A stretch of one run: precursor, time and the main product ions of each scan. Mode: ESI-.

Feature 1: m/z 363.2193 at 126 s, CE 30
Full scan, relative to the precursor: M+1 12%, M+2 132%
mz	int
267.232	100

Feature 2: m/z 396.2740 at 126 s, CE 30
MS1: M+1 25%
mz	int
201.286	100
114.913	77
118.706	73
110.801	73

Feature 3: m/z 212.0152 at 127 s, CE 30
mz	int
148.111	100
146.096	46
92.049	31
141.000	30
136.042	22
156.011	20
134.027	7

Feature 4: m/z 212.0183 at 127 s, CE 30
mz	int
148.111	100
146.096	52
141.000	37
92.049	34
136.042	25
156.011	20
134.026	5

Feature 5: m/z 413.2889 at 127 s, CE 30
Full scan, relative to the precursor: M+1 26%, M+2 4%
mz	int
199.559	100
231.748	26
167.685	24
78.585	22
129.698	22

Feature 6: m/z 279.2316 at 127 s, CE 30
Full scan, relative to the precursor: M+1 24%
mz	int
279.232	100
197.686	1

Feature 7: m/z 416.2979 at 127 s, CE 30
mz	int
199.154	100
304.211	27
146.077	21
141.962	20

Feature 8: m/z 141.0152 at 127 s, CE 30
mz	int
119.534	100
71.587	87

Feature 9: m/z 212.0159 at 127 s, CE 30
mz	int
148.111	100
146.096	57
141.000	37
92.049	34
136.042	22
156.011	22

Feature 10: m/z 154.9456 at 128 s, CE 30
mz	int
154.946	100
140.344	1
72.992	1
153.364	1
115.110	1

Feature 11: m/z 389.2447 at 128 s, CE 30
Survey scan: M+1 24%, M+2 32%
mz	int
197.870	100
197.848	95
304.209	82
368.059	51

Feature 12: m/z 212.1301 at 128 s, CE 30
mz	int
148.111	100
146.096	49
141.000	38
92.049	32
156.011	28
136.042	25
134.026	7

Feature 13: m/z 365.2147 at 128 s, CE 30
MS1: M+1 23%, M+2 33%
mz	int
267.232	100
203.128	2

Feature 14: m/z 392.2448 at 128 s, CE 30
mz	int
201.283	100
184.846	73
348.870	65
106.601	64
355.860	63

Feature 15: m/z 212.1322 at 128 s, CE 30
mz	int
148.111	100
146.096	49
141.000	33
92.049	30
136.042	29
156.011	25
134.027	6

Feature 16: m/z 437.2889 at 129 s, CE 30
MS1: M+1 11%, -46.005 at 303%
mz	int
354.866	100
152.995	37
384.165	24
309.776	24
356.097	23
209.168	23
160.976	23
112.964	23
231.018	22

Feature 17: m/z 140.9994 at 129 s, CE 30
mz	int
83.247	100
130.336	91
96.492	91
72.757	87
71.517	85
91.071	83

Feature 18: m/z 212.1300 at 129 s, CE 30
mz	int
148.111	100
146.096	47
141.000	34
92.049	28
136.042	22
156.011	19
134.026	5

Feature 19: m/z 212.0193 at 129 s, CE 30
mz	int
148.111	100
146.096	48
92.049	33
141.000	29
156.011	23
136.042	21
134.026	6

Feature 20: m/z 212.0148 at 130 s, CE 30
mz	int
148.111	100
146.096	46
141.000	34
92.049	33
156.011	23
136.042	21
134.026	6

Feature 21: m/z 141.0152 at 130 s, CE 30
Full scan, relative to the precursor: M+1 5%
mz	int
95.969	100
119.031	92
75.883	92
105.984	90
132.019	88
73.021	88
116.844	86
76.898	86
88.099	85
84.905	85
86.946	84
109.850	83
117.848	80
108.863	80

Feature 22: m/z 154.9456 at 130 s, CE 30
mz	int
154.946	100
104.862	1

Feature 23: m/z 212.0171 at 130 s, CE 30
mz	int
148.111	100
146.096	52
141.000	36
92.049	34
136.042	24
156.011	22
134.027	5

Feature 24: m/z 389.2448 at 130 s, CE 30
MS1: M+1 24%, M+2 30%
mz	int
197.853	100
197.876	34
304.209	29
238.342	22

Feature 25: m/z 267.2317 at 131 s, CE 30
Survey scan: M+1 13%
mz	int
267.232	100
197.932	1

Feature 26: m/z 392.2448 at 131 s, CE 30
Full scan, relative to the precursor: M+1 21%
mz	int
332.269	100
104.144	54
171.975	53
246.908	50
196.839	41

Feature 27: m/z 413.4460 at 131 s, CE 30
mz	int
197.683	100
269.825	19
159.148	18
128.976	18
84.288	15

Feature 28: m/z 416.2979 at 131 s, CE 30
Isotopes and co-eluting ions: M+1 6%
mz	int
155.371	100
253.083	98
394.328	88
111.338	79

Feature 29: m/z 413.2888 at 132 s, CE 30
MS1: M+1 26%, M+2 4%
mz	int
198.741	100
304.215	26
80.986	26
99.197	24
92.527	23

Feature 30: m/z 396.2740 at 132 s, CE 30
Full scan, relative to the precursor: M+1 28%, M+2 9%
mz	int
304.222	100
238.556	60
123.543	59
83.025	54
246.043	53
79.828	51
221.456	51
100.334	51
78.578	50
97.497	46

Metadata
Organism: Homo sapiens
Instrument: Thermo Q Exactive Plus Orbitrap
Study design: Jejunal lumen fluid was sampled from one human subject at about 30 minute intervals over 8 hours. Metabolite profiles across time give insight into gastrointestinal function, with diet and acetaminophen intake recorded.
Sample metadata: material: jejunum lumen supernatant; time: time point 8; method: CSH, negative mode; factor: Time point 8
Project: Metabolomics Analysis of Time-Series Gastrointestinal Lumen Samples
